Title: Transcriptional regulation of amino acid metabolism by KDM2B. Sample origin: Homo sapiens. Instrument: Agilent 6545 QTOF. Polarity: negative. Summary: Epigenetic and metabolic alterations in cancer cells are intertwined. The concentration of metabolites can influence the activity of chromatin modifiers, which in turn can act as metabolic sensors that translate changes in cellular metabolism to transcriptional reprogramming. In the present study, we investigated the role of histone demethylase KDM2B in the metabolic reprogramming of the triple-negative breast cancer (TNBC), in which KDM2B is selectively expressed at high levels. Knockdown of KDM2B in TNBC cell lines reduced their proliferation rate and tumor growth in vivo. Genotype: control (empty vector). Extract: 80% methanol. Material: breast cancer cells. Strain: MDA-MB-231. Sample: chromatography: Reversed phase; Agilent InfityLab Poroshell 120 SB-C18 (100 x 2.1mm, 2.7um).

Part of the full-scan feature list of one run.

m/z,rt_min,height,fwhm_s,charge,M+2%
316.041,2.14,5.4e4,6,-,-
451.036,2.14,3.8e4,4,-,-
461.065,2.14,3.7e4,4,-,-
663.114,2.15,2.8e5,4,1,-
418.041,2.15,2.1e5,6,-,-
498.006,2.15,1.6e5,5,1,-
346.058,2.15,1.4e5,5,-,-
404.064,2.15,1.1e5,4,-,-
440.022,2.15,9.6e4,6,-,-
284.041,2.15,6.1e4,5,-,-
187.108,2.15,4.7e4,4,-,-
533.173,2.15,4.0e4,6,-,-
358.018,2.16,1.2e5,6,-,-
581.092,2.16,4.7e4,4,-,-
685.096,2.16,4.4e4,4,-,-
402.000,2.16,3.7e4,4,-,-
99.007,2.18,2.8e5,6,-,-
185.006,2.18,2.1e5,5,-,-
400.003,2.18,1.1e5,5,-,-
330.035,2.18,7.7e4,5,-,-
257.027,2.18,6.6e4,4,-,-
282.005,2.18,5.2e4,4,-,-
439.481,2.18,4.5e4,5,-,-
214.995,2.18,4.1e4,4,-,-
519.988,2.18,3.7e4,6,-,-
294.058,2.19,2.7e5,5,1,9
235.075,2.19,4.4e4,3,-,-
258.146,2.20,5.2e4,3,-,-
469.106,2.20,4.5e4,4,-,-
380.093,2.20,4.3e4,6,-,-
485.101,2.21,2.3e5,6,1,6
279.858,2.21,6.1e4,4,-,-
624.152,2.21,3.9e4,4,-,-
245.114,2.22,2.1e5,4,1,-
261.028,2.22,1.3e5,6,-,-
277.861,2.22,7.3e4,4,-,-
272.872,2.22,6.7e4,5,-,-
310.846,2.22,5.0e4,5,-,-
325.065,2.24,3.6e5,4,1,-
285.072,2.24,2.9e5,5,1,-
144.029,2.24,1.4e5,5,-,-
584.140,2.24,1.2e5,10,1,-
116.034,2.24,1.2e5,76,-,-
403.128,2.24,6.4e4,4,1,-
198.935,2.24,6.3e4,8,-,-
361.041,2.24,5.6e4,5,-,-
308.849,2.24,4.6e4,5,-,-
102.955,2.25,3.1e5,24,-,-
92.926,2.25,2.7e5,34,-,-
94.923,2.25,1.9e5,36,-,-
154.927,2.25,9.9e4,30,-,-
164.956,2.25,9.4e4,17,-,-
157.010,2.25,8.4e4,25,-,-
180.899,2.25,7.3e4,7,-,-
178.016,2.26,7.1e4,50,-,-
190.928,2.27,2.1e5,7,-,-
235.925,2.27,1.9e5,10,-,-
201.801,2.27,1.5e5,6,-,-
205.839,2.27,9.5e4,5,-,-
453.067,2.27,8.2e4,6,-,-
193.815,2.27,8.2e4,6,-,-
213.888,2.27,7.0e4,5,-,-
206.048,2.27,6.6e4,12,-,-
231.134,2.27,6.2e4,4,1,-
215.886,2.27,5.6e4,3,-,-
139.006,2.27,5.2e4,7,-,-
219.031,2.27,3.7e4,6,-,-
207.930,2.28,1.1e5,8,-,-
225.897,2.28,5.9e4,8,-,-
641.192,2.31,1.1e5,3,1,-
418.070,2.31,9.5e4,5,1,-
400.033,2.31,4.0e4,5,-,-
378.051,2.32,1.1e5,4,1,42
364.119,2.32,8.8e4,5,1,-
410.061,2.32,5.4e4,5,1,-
498.035,2.32,4.2e4,5,1,-
336.087,2.33,1.5e5,7,1,-
386.095,2.33,1.5e5,4,2,-
356.068,2.33,8.5e4,5,1,-
217.119,2.33,7.2e4,4,-,-
275.010,2.33,5.9e4,8,-,-
262.039,2.33,5.3e4,6,-,-
795.179,2.33,4.9e4,5,1,19
257.078,2.34,3.4e5,4,-,-
160.841,2.34,1.3e5,32,-,-
229.082,2.34,1.2e5,4,-,-
174.044,2.34,1.0e5,30,-,-
406.104,2.34,9.7e4,5,1,-
260.045,2.34,6.4e4,5,-,-
491.193,2.34,5.8e4,4,1,-
234.078,2.34,5.6e4,4,-,-
198.917,2.34,5.0e4,5,-,-
360.098,2.34,3.9e4,4,-,-
276.017,2.35,2.1e5,7,1,-
258.146,2.35,2.0e5,4,1,-
220.064,2.35,1.2e5,4,-,-
689.994,2.35,1.1e5,7,1,12
166.027,2.35,1.0e5,4,-,-
265.989,2.35,9.4e4,7,-,-
203.034,2.35,8.8e4,5,-,-
